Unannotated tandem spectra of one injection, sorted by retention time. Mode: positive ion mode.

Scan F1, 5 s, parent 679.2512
| m/z | rel. int. |
|---|---|
| 337.104 | 523 |
| 338.109 | 102 |
| 365.135 | 999 |
| 366.138 | 201 |
| 367.141 | 39 |
| 391.086 | 27 |

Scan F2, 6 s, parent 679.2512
| m/z | rel. int. |
|---|---|
| 337.104 | 518 |
| 338.109 | 86 |
| 365.135 | 999 |
| 366.139 | 208 |
| 367.138 | 21 |
| 391.087 | 32 |

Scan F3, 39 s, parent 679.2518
| m/z | rel. int. |
|---|---|
| 337.104 | 445 |
| 338.105 | 89 |
| 365.136 | 999 |
| 366.138 | 241 |
| 367.142 | 41 |
| 391.087 | 24 |

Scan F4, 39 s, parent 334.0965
| m/z | rel. int. |
|---|---|
| 105.034 | 306 |
| 106.037 | 37 |
| 149.060 | 999 |
| 150.063 | 86 |
| 179.000 | 21 |
| 215.019 | 57 |

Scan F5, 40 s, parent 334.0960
| m/z | rel. int. |
|---|---|
| 105.034 | 315 |
| 149.060 | 999 |
| 150.063 | 120 |
| 197.009 | 24 |
| 215.022 | 56 |

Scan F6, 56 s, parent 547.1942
| m/z | rel. int. |
|---|---|
| 233.077 | 173 |
| 234.079 | 25 |
| 337.104 | 999 |
| 338.109 | 220 |
| 339.111 | 49 |
| 407.053 | 21 |

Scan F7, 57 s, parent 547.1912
| m/z | rel. int. |
|---|---|
| 233.078 | 140 |
| 337.063 | 35 |
| 337.104 | 999 |
| 338.108 | 217 |
| 339.113 | 28 |

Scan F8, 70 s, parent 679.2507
| m/z | rel. int. |
|---|---|
| 337.105 | 510 |
| 338.108 | 124 |
| 365.136 | 999 |
| 366.138 | 230 |
| 367.143 | 38 |
| 391.093 | 24 |

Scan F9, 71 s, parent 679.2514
| m/z | rel. int. |
|---|---|
| 337.105 | 517 |
| 338.105 | 91 |
| 365.135 | 999 |
| 366.138 | 295 |
| 367.144 | 32 |

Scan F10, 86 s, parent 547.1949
| m/z | rel. int. |
|---|---|
| 233.077 | 177 |
| 234.076 | 35 |
| 336.977 | 24 |
| 337.104 | 999 |
| 338.108 | 193 |
| 339.110 | 28 |

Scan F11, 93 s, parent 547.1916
| m/z | rel. int. |
|---|---|
| 233.078 | 219 |
| 337.105 | 999 |
| 338.109 | 248 |
| 407.051 | 29 |
| 517.805 | 28 |

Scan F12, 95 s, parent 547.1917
| m/z | rel. int. |
|---|---|
| 233.076 | 127 |
| 234.081 | 38 |
| 337.104 | 999 |
| 338.109 | 178 |
| 339.109 | 29 |

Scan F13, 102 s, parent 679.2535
| m/z | rel. int. |
|---|---|
| 337.105 | 525 |
| 338.106 | 99 |
| 339.113 | 27 |
| 365.135 | 999 |
| 366.139 | 238 |
| 367.136 | 32 |

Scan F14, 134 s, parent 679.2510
| m/z | rel. int. |
|---|---|
| 337.104 | 522 |
| 338.108 | 102 |
| 365.135 | 999 |
| 366.140 | 230 |
| 367.137 | 20 |

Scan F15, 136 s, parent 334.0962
| m/z | rel. int. |
|---|---|
| 105.033 | 351 |
| 106.035 | 25 |
| 149.059 | 999 |
| 150.063 | 98 |
| 160.989 | 22 |
| 179.001 | 20 |
| 197.009 | 41 |
| 215.021 | 35 |

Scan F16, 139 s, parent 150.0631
| m/z | rel. int. |
|---|---|
| 77.040 | 263 |
| 95.050 | 259 |
| 105.035 | 999 |
| 106.039 | 44 |

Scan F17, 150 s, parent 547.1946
| m/z | rel. int. |
|---|---|
| 215.023 | 20 |
| 233.079 | 170 |
| 234.078 | 33 |
| 337.104 | 999 |
| 338.108 | 225 |
| 339.108 | 43 |
| 407.055 | 24 |

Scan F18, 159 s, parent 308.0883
| m/z | rel. int. |
|---|---|
| 93.034 | 178 |
| 96.068 | 180 |
| 108.044 | 133 |
| 120.044 | 607 |
| 123.079 | 764 |
| 124.086 | 999 |
| 136.039 | 320 |
| 148.050 | 427 |
| 184.006 | 446 |
| 186.034 | 173 |
| 204.043 | 827 |
| 213.112 | 192 |
| 241.108 | 679 |
| 308.088 | 178 |

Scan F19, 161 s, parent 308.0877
| m/z | rel. int. |
|---|---|
| 96.068 | 139 |
| 108.044 | 198 |
| 120.044 | 475 |
| 123.079 | 693 |
| 124.086 | 999 |
| 125.090 | 126 |
| 136.039 | 247 |
| 148.051 | 569 |
| 184.005 | 483 |
| 186.032 | 136 |
| 204.043 | 838 |
| 213.111 | 201 |
| 241.108 | 721 |
| 308.090 | 153 |

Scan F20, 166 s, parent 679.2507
| m/z | rel. int. |
|---|---|
| 337.104 | 499 |
| 338.109 | 105 |
| 365.136 | 999 |
| 366.140 | 230 |
| 367.141 | 33 |

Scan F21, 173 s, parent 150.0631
| m/z | rel. int. |
|---|---|
| 77.039 | 200 |
| 95.049 | 283 |
| 96.054 | 30 |
| 105.011 | 35 |
| 105.034 | 999 |
| 106.039 | 85 |

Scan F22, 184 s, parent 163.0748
| m/z | rel. int. |
|---|---|
| 91.055 | 119 |
| 95.049 | 59 |
| 105.036 | 341 |
| 118.068 | 82 |
| 119.066 | 65 |
| 120.081 | 999 |
| 121.085 | 133 |
| 133.087 | 49 |
| 135.103 | 85 |
| 148.111 | 799 |
| 149.115 | 63 |

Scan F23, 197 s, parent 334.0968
| m/z | rel. int. |
|---|---|
| 105.034 | 338 |
| 149.059 | 999 |
| 150.062 | 131 |
| 179.000 | 23 |
| 197.010 | 58 |
| 215.021 | 39 |

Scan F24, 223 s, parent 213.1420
| m/z | rel. int. |
|---|---|
| 77.039 | 56 |
| 84.962 | 41 |
| 95.049 | 115 |
| 105.034 | 999 |
| 106.045 | 41 |
| 113.017 | 59 |
| 129.048 | 218 |
| 145.046 | 53 |
| 149.059 | 538 |
| 150.060 | 51 |
| 178.999 | 54 |

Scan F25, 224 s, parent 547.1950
| m/z | rel. int. |
|---|---|
| 233.078 | 136 |
| 337.104 | 999 |
| 338.107 | 214 |
| 339.107 | 31 |

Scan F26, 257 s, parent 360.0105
| m/z | rel. int. |
|---|---|
| 105.034 | 990 |
| 106.037 | 123 |
| 163.074 | 999 |
| 197.011 | 54 |

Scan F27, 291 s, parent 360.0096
| m/z | rel. int. |
|---|---|
| 95.049 | 50 |
| 105.034 | 928 |
| 163.074 | 999 |
| 164.079 | 133 |
| 197.011 | 84 |
| 285.059 | 56 |

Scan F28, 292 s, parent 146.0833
| m/z | rel. int. |
|---|---|
| 77.039 | 173 |
| 80.993 | 49 |
| 95.050 | 175 |
| 97.008 | 48 |
| 105.035 | 999 |
| 122.019 | 55 |

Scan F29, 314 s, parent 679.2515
| m/z | rel. int. |
|---|---|
| 337.104 | 458 |
| 338.108 | 94 |
| 339.113 | 22 |
| 365.136 | 999 |
| 366.139 | 222 |
| 367.141 | 25 |

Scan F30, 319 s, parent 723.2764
| m/z | rel. int. |
|---|---|
| 337.103 | 105 |
| 409.161 | 999 |
| 410.164 | 275 |
| 411.166 | 40 |

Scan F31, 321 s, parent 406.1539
| m/z | rel. int. |
|---|---|
| 93.071 | 169 |
| 99.045 | 58 |
| 105.070 | 999 |
| 106.072 | 93 |
| 111.044 | 77 |
| 121.065 | 779 |
| 122.067 | 46 |
| 129.053 | 85 |
| 153.032 | 112 |
| 161.010 | 70 |
| 166.037 | 67 |
| 203.023 | 64 |
| 221.033 | 76 |
| 226.066 | 60 |

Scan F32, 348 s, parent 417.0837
| m/z | rel. int. |
|---|---|
| 105.034 | 80 |
| 107.085 | 92 |
| 117.072 | 43 |
| 119.085 | 999 |
| 120.089 | 148 |
| 133.066 | 80 |
| 135.081 | 154 |
| 149.056 | 134 |
| 179.003 | 59 |
| 197.015 | 47 |
| 215.023 | 44 |

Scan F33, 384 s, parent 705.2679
| m/z | rel. int. |
|---|---|
| 267.055 | 31 |
| 337.105 | 218 |
| 338.107 | 29 |
| 365.136 | 242 |
| 366.141 | 90 |
| 389.046 | 33 |
| 391.049 | 32 |
| 391.151 | 999 |
| 392.156 | 220 |
| 393.152 | 38 |
| 399.078 | 25 |
| 407.058 | 193 |
| 409.051 | 50 |

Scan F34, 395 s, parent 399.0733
| m/z | rel. int. |
|---|---|
| 105.034 | 619 |
| 149.058 | 761 |
| 179.001 | 140 |
| 197.014 | 507 |
| 215.021 | 999 |
| 216.019 | 154 |
| 267.053 | 197 |
| 285.061 | 199 |
| 296.054 | 174 |
| 296.289 | 161 |
| 371.084 | 229 |
| 379.314 | 784 |
| 380.313 | 340 |
| 399.070 | 174 |

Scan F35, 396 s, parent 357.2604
| m/z | rel. int. |
|---|---|
| 105.033 | 174 |
| 149.059 | 29 |
| 163.077 | 144 |
| 355.280 | 108 |
| 357.261 | 999 |

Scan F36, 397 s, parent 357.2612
| m/z | rel. int. |
|---|---|
| 105.033 | 257 |
| 149.060 | 43 |
| 163.074 | 157 |
| 197.014 | 49 |
| 215.022 | 56 |
| 355.278 | 125 |
| 357.260 | 999 |

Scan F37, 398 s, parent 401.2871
| m/z | rel. int. |
|---|---|
| 105.035 | 110 |
| 149.060 | 227 |
| 179.000 | 59 |
| 197.011 | 148 |
| 215.021 | 257 |
| 283.265 | 39 |
| 285.063 | 57 |
| 399.309 | 161 |
| 401.289 | 999 |

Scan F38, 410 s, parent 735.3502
| m/z | rel. int. |
|---|---|
| 146.984 | 22 |
| 321.145 | 84 |
| 337.103 | 46 |
| 419.182 | 132 |
| 420.186 | 37 |
| 421.233 | 999 |
| 422.237 | 202 |
| 423.237 | 44 |

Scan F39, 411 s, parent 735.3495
| m/z | rel. int. |
|---|---|
| 146.983 | 38 |
| 321.142 | 131 |
| 337.106 | 46 |
| 419.182 | 148 |
| 420.187 | 35 |
| 421.233 | 999 |
| 422.234 | 195 |
| 423.240 | 20 |

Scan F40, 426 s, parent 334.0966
| m/z | rel. int. |
|---|---|
| 95.049 | 23 |
| 105.033 | 358 |
| 106.038 | 39 |
| 149.060 | 999 |
| 150.063 | 54 |
| 179.000 | 28 |
| 197.012 | 37 |
| 215.024 | 71 |
| 285.063 | 34 |

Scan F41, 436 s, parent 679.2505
| m/z | rel. int. |
|---|---|
| 337.104 | 469 |
| 338.107 | 92 |
| 365.136 | 999 |
| 366.138 | 222 |
| 367.142 | 30 |

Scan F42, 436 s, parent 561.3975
| m/z | rel. int. |
|---|---|
| 105.033 | 42 |
| 337.104 | 92 |
| 391.087 | 42 |
| 399.076 | 43 |
| 407.060 | 52 |
| 409.048 | 45 |
| 561.398 | 999 |

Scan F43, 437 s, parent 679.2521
| m/z | rel. int. |
|---|---|
| 337.104 | 525 |
| 338.105 | 94 |
| 365.136 | 999 |
| 366.140 | 195 |

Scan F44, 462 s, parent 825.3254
| m/z | rel. int. |
|---|---|
| 337.104 | 142 |
| 338.108 | 26 |
| 511.209 | 999 |
| 512.212 | 350 |
| 513.215 | 55 |

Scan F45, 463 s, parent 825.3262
| m/z | rel. int. |
|---|---|
| 337.104 | 136 |
| 338.108 | 35 |
| 511.209 | 999 |
| 512.213 | 353 |
| 513.214 | 63 |

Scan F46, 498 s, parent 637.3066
| m/z | rel. int. |
|---|---|
| 147.117 | 59 |
| 239.047 | 31 |
| 337.023 | 204 |
| 338.028 | 24 |
| 393.085 | 276 |
| 394.088 | 42 |
| 469.113 | 41 |
| 525.181 | 310 |
| 526.185 | 92 |
| 581.243 | 999 |
| 582.246 | 302 |
| 583.250 | 57 |
| 637.306 | 413 |

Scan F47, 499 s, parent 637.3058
| m/z | rel. int. |
|---|---|
| 147.117 | 82 |
| 239.045 | 39 |
| 295.109 | 22 |
| 337.023 | 294 |
| 338.026 | 35 |
| 393.086 | 386 |
| 394.090 | 66 |
| 469.117 | 61 |
| 525.180 | 315 |
| 526.184 | 86 |
| 581.243 | 999 |
| 582.247 | 318 |
| 583.249 | 64 |
| 637.305 | 370 |

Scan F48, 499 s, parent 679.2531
| m/z | rel. int. |
|---|---|
| 337.022 | 50 |
| 337.104 | 467 |
| 338.108 | 105 |
| 365.136 | 999 |
| 366.139 | 218 |
| 367.139 | 27 |
| 393.086 | 98 |
| 525.181 | 93 |
| 526.181 | 36 |
| 581.243 | 354 |
| 582.247 | 112 |
| 583.241 | 27 |
| 637.306 | 301 |
| 638.314 | 96 |

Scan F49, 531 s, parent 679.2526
| m/z | rel. int. |
|---|---|
| 337.104 | 469 |
| 338.109 | 120 |
| 365.135 | 999 |
| 366.139 | 211 |
| 367.139 | 32 |

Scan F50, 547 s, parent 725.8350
| m/z | rel. int. |
|---|---|
| 117.092 | 72 |
| 380.247 | 72 |
| 409.267 | 78 |
| 447.291 | 71 |
| 467.310 | 79 |
| 496.327 | 77 |
| 505.338 | 85 |
| 525.356 | 52 |
| 583.393 | 76 |
| 583.901 | 66 |
| 621.415 | 64 |
| 679.466 | 67 |
| 723.608 | 100 |
| 725.834 | 999 |

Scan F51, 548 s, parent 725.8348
| m/z | rel. int. |
|---|---|
| 117.089 | 69 |
| 175.131 | 64 |
| 337.104 | 47 |
| 380.245 | 70 |
| 409.259 | 90 |
| 447.289 | 66 |
| 467.311 | 88 |
| 496.322 | 47 |
| 505.333 | 55 |
| 525.859 | 46 |
| 554.379 | 53 |
| 621.422 | 58 |
| 679.460 | 56 |
| 725.834 | 999 |

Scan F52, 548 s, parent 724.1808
| m/z | rel. int. |
|---|---|
| 117.091 | 999 |
| 273.186 | 668 |
| 351.223 | 976 |
| 380.247 | 969 |
| 389.246 | 674 |
| 409.268 | 910 |
| 438.789 | 609 |
| 447.297 | 727 |
| 467.310 | 775 |
| 505.326 | 597 |
| 525.346 | 567 |
| 563.388 | 485 |
| 564.379 | 497 |
| 679.462 | 768 |

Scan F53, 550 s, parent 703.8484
| m/z | rel. int. |
|---|---|
| 87.046 | 60 |
| 108.085 | 146 |
| 115.077 | 53 |
| 117.091 | 240 |
| 157.122 | 74 |
| 175.131 | 163 |
| 184.073 | 173 |
| 223.062 | 115 |
| 233.174 | 55 |
| 285.006 | 70 |
| 337.104 | 140 |
| 355.068 | 177 |
| 365.137 | 999 |
| 366.139 | 210 |

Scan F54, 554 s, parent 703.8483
| m/z | rel. int. |
|---|---|
| 99.080 | 64 |
| 108.088 | 86 |
| 117.089 | 166 |
| 157.124 | 70 |
| 175.132 | 94 |
| 184.074 | 131 |
| 223.066 | 49 |
| 299.060 | 69 |
| 337.105 | 151 |
| 338.111 | 59 |
| 355.072 | 127 |
| 365.072 | 50 |
| 365.137 | 999 |
| 366.139 | 123 |

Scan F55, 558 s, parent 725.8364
| m/z | rel. int. |
|---|---|
| 117.091 | 48 |
| 337.105 | 233 |
| 338.107 | 46 |
| 380.247 | 43 |
| 409.271 | 45 |
| 438.287 | 59 |
| 438.795 | 44 |
| 447.297 | 72 |
| 467.308 | 59 |
| 496.333 | 45 |
| 563.379 | 48 |
| 621.422 | 44 |
| 679.465 | 74 |
| 725.835 | 999 |

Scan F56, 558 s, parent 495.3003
| m/z | rel. int. |
|---|---|
| 336.801 | 23 |
| 495.299 | 999 |

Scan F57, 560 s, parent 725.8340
| m/z | rel. int. |
|---|---|
| 117.090 | 49 |
| 337.103 | 98 |
| 380.245 | 47 |
| 389.250 | 48 |
| 409.268 | 46 |
| 409.771 | 44 |
| 438.292 | 83 |
| 447.290 | 71 |
| 467.307 | 86 |
| 467.815 | 45 |
| 496.332 | 77 |
| 621.420 | 49 |
| 679.464 | 62 |
| 725.835 | 999 |

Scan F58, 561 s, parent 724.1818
| m/z | rel. int. |
|---|---|
| 117.092 | 967 |
| 337.107 | 738 |
| 380.244 | 708 |
| 389.251 | 645 |
| 409.266 | 647 |
| 438.288 | 835 |
| 438.790 | 472 |
| 447.293 | 807 |
| 467.308 | 999 |
| 496.327 | 497 |
| 505.334 | 555 |
| 525.348 | 506 |
| 525.849 | 513 |
| 679.458 | 608 |

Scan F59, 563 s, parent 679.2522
| m/z | rel. int. |
|---|---|
| 337.104 | 524 |
| 338.106 | 103 |
| 365.136 | 999 |
| 366.139 | 232 |
| 367.144 | 40 |

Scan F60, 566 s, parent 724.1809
| m/z | rel. int. |
|---|---|
| 117.091 | 515 |
| 175.133 | 521 |
| 186.122 | 775 |
| 380.248 | 587 |
| 389.248 | 521 |
| 409.265 | 840 |
| 438.290 | 999 |
| 438.790 | 645 |
| 447.290 | 649 |
| 505.335 | 593 |
| 525.352 | 443 |
| 525.848 | 490 |
| 621.420 | 711 |
| 679.458 | 811 |

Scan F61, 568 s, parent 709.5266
| m/z | rel. int. |
|---|---|
| 87.045 | 152 |
| 99.081 | 95 |
| 108.086 | 282 |
| 115.076 | 123 |
| 117.091 | 344 |
| 137.107 | 184 |
| 157.103 | 93 |
| 157.121 | 141 |
| 175.132 | 257 |
| 233.176 | 106 |
| 337.109 | 113 |
| 365.136 | 999 |
| 366.138 | 196 |
| 505.335 | 125 |

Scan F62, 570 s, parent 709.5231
| m/z | rel. int. |
|---|---|
| 87.044 | 106 |
| 99.080 | 93 |
| 108.086 | 280 |
| 117.090 | 214 |
| 137.106 | 118 |
| 157.123 | 139 |
| 166.127 | 84 |
| 175.132 | 212 |
| 195.149 | 76 |
| 233.175 | 144 |
| 337.104 | 90 |
| 365.135 | 999 |
| 366.141 | 250 |
| 505.335 | 135 |

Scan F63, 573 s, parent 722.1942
| m/z | rel. int. |
|---|---|
| 117.091 | 583 |
| 380.244 | 703 |
| 389.250 | 667 |
| 409.270 | 603 |
| 438.287 | 883 |
| 438.789 | 588 |
| 447.290 | 874 |
| 467.307 | 999 |
| 467.819 | 511 |
| 496.337 | 651 |
| 496.834 | 715 |
| 525.354 | 562 |
| 554.372 | 712 |
| 679.459 | 565 |

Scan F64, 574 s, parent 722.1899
| m/z | rel. int. |
|---|---|
| 117.091 | 649 |
| 380.245 | 647 |
| 389.254 | 597 |
| 409.267 | 859 |
| 409.766 | 625 |
| 438.289 | 774 |
| 438.789 | 733 |
| 447.293 | 912 |
| 467.311 | 999 |
| 467.811 | 816 |
| 496.331 | 718 |
| 496.832 | 665 |
| 505.335 | 579 |
| 525.349 | 739 |

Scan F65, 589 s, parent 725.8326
| m/z | rel. int. |
|---|---|
| 115.075 | 48 |
| 117.090 | 50 |
| 175.133 | 87 |
| 337.098 | 63 |
| 389.250 | 51 |
| 447.298 | 60 |
| 467.310 | 81 |
| 496.331 | 47 |
| 496.844 | 50 |
| 505.339 | 51 |
| 525.356 | 50 |
| 563.370 | 67 |
| 679.461 | 52 |
| 725.831 | 999 |

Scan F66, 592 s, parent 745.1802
| m/z | rel. int. |
|---|---|
| 175.133 | 53 |
| 337.106 | 165 |
| 409.268 | 58 |
| 438.292 | 71 |
| 438.794 | 54 |
| 447.292 | 99 |
| 467.318 | 102 |
| 467.812 | 56 |
| 496.332 | 54 |
| 505.336 | 68 |
| 554.372 | 45 |
| 583.389 | 59 |
| 679.460 | 54 |
| 745.183 | 999 |

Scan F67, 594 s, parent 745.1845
| m/z | rel. int. |
|---|---|
| 117.092 | 90 |
| 175.135 | 71 |
| 313.194 | 83 |
| 337.105 | 128 |
| 389.250 | 85 |
| 409.266 | 119 |
| 447.291 | 105 |
| 467.308 | 73 |
| 525.356 | 121 |
| 525.856 | 91 |
| 563.372 | 70 |
| 621.417 | 88 |
| 737.505 | 74 |
| 745.180 | 999 |

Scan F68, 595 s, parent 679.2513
| m/z | rel. int. |
|---|---|
| 337.104 | 524 |
| 338.105 | 67 |
| 365.135 | 999 |
| 366.139 | 187 |
| 367.141 | 21 |

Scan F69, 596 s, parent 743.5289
| m/z | rel. int. |
|---|---|
| 117.092 | 516 |
| 337.100 | 731 |
| 389.251 | 392 |
| 409.270 | 542 |
| 409.771 | 457 |
| 438.281 | 454 |
| 447.287 | 702 |
| 467.308 | 999 |
| 496.331 | 447 |
| 505.338 | 581 |
| 525.352 | 428 |
| 563.371 | 411 |
| 679.461 | 379 |
| 737.509 | 405 |

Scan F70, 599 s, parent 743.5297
| m/z | rel. int. |
|---|---|
| 175.132 | 726 |
| 337.103 | 723 |
| 380.242 | 560 |
| 409.267 | 642 |
| 438.286 | 793 |
| 447.290 | 811 |
| 467.308 | 999 |
| 496.326 | 587 |
| 505.344 | 536 |
| 525.352 | 627 |
| 554.373 | 530 |
| 621.416 | 581 |
| 679.464 | 733 |
| 737.505 | 654 |

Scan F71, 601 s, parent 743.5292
| m/z | rel. int. |
|---|---|
| 117.090 | 984 |
| 186.122 | 444 |
| 337.105 | 476 |
| 380.250 | 634 |
| 389.250 | 363 |
| 409.268 | 806 |
| 438.290 | 710 |
| 467.309 | 999 |
| 496.328 | 523 |
| 505.334 | 613 |
| 525.355 | 638 |
| 563.378 | 583 |
| 679.458 | 405 |
| 737.503 | 604 |

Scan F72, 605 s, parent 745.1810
| m/z | rel. int. |
|---|---|
| 117.091 | 56 |
| 175.133 | 63 |
| 186.125 | 49 |
| 380.248 | 51 |
| 389.250 | 45 |
| 409.266 | 61 |
| 438.291 | 103 |
| 447.290 | 64 |
| 467.307 | 77 |
| 496.331 | 49 |
| 496.833 | 46 |
| 525.353 | 50 |
| 621.418 | 48 |
| 745.183 | 999 |

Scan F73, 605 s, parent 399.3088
| m/z | rel. int. |
|---|---|
| 115.963 | 115 |
| 163.076 | 38 |
| 399.307 | 999 |

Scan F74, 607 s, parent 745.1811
| m/z | rel. int. |
|---|---|
| 117.092 | 75 |
| 380.244 | 54 |
| 409.269 | 82 |
| 409.767 | 52 |
| 438.285 | 68 |
| 447.289 | 68 |
| 467.809 | 52 |
| 496.330 | 54 |
| 525.353 | 60 |
| 554.375 | 59 |
| 621.417 | 66 |
| 679.460 | 58 |
| 737.501 | 73 |
| 745.182 | 999 |

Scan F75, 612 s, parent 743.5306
| m/z | rel. int. |
|---|---|
| 117.090 | 800 |
| 175.134 | 798 |
| 186.124 | 585 |
| 409.267 | 566 |
| 438.292 | 860 |
| 438.791 | 638 |
| 447.295 | 808 |
| 467.309 | 999 |
| 496.329 | 839 |
| 505.338 | 687 |
| 525.354 | 927 |
| 621.411 | 674 |
| 679.463 | 621 |
| 737.503 | 687 |

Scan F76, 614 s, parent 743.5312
| m/z | rel. int. |
|---|---|
| 117.091 | 759 |
| 175.133 | 772 |
| 389.248 | 680 |
| 409.265 | 845 |
| 438.287 | 709 |
| 447.293 | 825 |
| 467.312 | 929 |
| 467.810 | 703 |
| 496.331 | 660 |
| 525.354 | 680 |
| 554.372 | 660 |
| 621.419 | 799 |
| 679.460 | 999 |
| 737.506 | 697 |

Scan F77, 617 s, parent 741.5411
| m/z | rel. int. |
|---|---|
| 117.091 | 714 |
| 157.103 | 528 |
| 175.132 | 576 |
| 380.249 | 508 |
| 389.252 | 560 |
| 409.267 | 937 |
| 409.771 | 644 |
| 438.286 | 897 |
| 447.294 | 645 |
| 467.308 | 980 |
| 496.332 | 999 |
| 496.831 | 520 |
| 505.333 | 517 |
| 737.503 | 574 |

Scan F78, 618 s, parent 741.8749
| m/z | rel. int. |
|---|---|
| 117.091 | 703 |
| 380.247 | 600 |
| 389.249 | 571 |
| 409.265 | 690 |
| 438.288 | 999 |
| 438.793 | 524 |
| 447.292 | 663 |
| 467.313 | 725 |
| 496.326 | 622 |
| 505.335 | 605 |
| 525.351 | 841 |
| 554.372 | 550 |
| 583.398 | 501 |
| 737.506 | 600 |

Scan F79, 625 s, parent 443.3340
| m/z | rel. int. |
|---|---|
| 259.036 | 56 |
| 315.097 | 126 |
| 333.106 | 109 |
| 389.171 | 104 |
| 390.176 | 47 |
| 443.334 | 999 |

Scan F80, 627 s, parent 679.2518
| m/z | rel. int. |
|---|---|
| 337.041 | 22 |
| 337.104 | 499 |
| 338.107 | 91 |
| 365.136 | 999 |
| 366.140 | 236 |
| 367.137 | 21 |

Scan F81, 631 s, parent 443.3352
| m/z | rel. int. |
|---|---|
| 179.066 | 93 |
| 259.031 | 79 |
| 287.102 | 58 |
| 315.098 | 88 |
| 333.105 | 152 |
| 389.171 | 161 |
| 441.344 | 61 |
| 443.336 | 999 |

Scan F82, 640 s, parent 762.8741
| m/z | rel. int. |
|---|---|
| 99.084 | 479 |
| 117.091 | 999 |
| 175.132 | 911 |
| 244.168 | 443 |
| 380.240 | 476 |
| 389.246 | 556 |
| 409.265 | 465 |
| 438.289 | 633 |
| 447.294 | 736 |
| 496.343 | 680 |
| 554.366 | 571 |
| 621.434 | 556 |
| 679.458 | 549 |
| 737.507 | 575 |

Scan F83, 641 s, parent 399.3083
| m/z | rel. int. |
|---|---|
| 115.963 | 117 |
| 116.969 | 51 |
| 117.960 | 51 |
| 133.974 | 38 |
| 135.969 | 32 |
| 164.077 | 32 |
| 247.931 | 50 |
| 397.291 | 51 |
| 399.307 | 999 |

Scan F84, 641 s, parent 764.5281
| m/z | rel. int. |
|---|---|
| 117.091 | 118 |
| 409.269 | 166 |
| 438.286 | 113 |
| 438.789 | 159 |
| 447.298 | 127 |
| 467.314 | 149 |
| 496.334 | 157 |
| 505.334 | 189 |
| 525.347 | 128 |
| 554.369 | 168 |
| 563.385 | 120 |
| 621.430 | 123 |
| 737.506 | 117 |
| 764.531 | 999 |

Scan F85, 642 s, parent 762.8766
| m/z | rel. int. |
|---|---|
| 155.077 | 536 |
| 157.105 | 505 |
| 186.124 | 540 |
| 261.137 | 463 |
| 409.265 | 550 |
| 438.290 | 999 |
| 438.794 | 445 |
| 447.291 | 624 |
| 467.815 | 449 |
| 496.336 | 522 |
| 554.375 | 582 |
| 621.415 | 631 |
| 679.454 | 813 |
| 737.500 | 585 |

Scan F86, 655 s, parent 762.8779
| m/z | rel. int. |
|---|---|
| 99.081 | 693 |
| 117.092 | 999 |
| 175.129 | 497 |
| 380.246 | 641 |
| 389.246 | 492 |
| 409.269 | 784 |
| 438.291 | 759 |
| 447.293 | 664 |
| 467.308 | 976 |
| 496.326 | 800 |
| 505.338 | 583 |
| 554.378 | 685 |
| 563.376 | 902 |
| 679.460 | 607 |

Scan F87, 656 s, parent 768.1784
| m/z | rel. int. |
|---|---|
| 203.092 | 81 |
| 204.092 | 68 |
| 232.112 | 136 |
| 261.132 | 80 |
| 307.103 | 101 |
| 563.375 | 62 |
| 713.400 | 59 |
| 764.192 | 146 |
| 764.530 | 999 |
| 764.863 | 970 |
| 765.205 | 489 |
| 765.534 | 238 |
| 765.855 | 70 |
| 768.182 | 60 |

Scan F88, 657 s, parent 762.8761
| m/z | rel. int. |
|---|---|
| 87.045 | 822 |
| 117.090 | 760 |
| 175.134 | 999 |
| 186.127 | 731 |
| 409.275 | 801 |
| 438.286 | 993 |
| 447.292 | 863 |
| 467.306 | 793 |
| 496.332 | 925 |
| 505.332 | 822 |
| 525.352 | 902 |
| 554.373 | 787 |
| 563.376 | 781 |
| 737.507 | 625 |

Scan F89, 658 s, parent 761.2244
| m/z | rel. int. |
|---|---|
| 117.091 | 999 |
| 157.122 | 546 |
| 175.133 | 883 |
| 233.175 | 923 |
| 389.252 | 711 |
| 409.266 | 874 |
| 438.290 | 719 |
| 438.791 | 613 |
| 467.312 | 799 |
| 505.332 | 652 |
| 525.859 | 551 |
| 621.421 | 563 |
| 679.466 | 608 |
| 737.503 | 743 |

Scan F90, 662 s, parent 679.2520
| m/z | rel. int. |
|---|---|
| 115.966 | 22 |
| 133.971 | 28 |
| 337.104 | 415 |
| 338.106 | 80 |
| 365.136 | 999 |
| 366.138 | 191 |
| 367.143 | 26 |

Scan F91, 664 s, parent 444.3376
| m/z | rel. int. |
|---|---|
| 143.002 | 181 |
| 179.071 | 478 |
| 191.002 | 175 |
| 259.033 | 275 |
| 315.101 | 418 |
| 333.103 | 489 |
| 343.167 | 324 |
| 389.170 | 799 |
| 441.323 | 204 |
| 444.340 | 999 |

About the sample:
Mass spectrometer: maXis
Method: C18 RP-UPLC maXis Impact positive mode
Run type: blank
Accession: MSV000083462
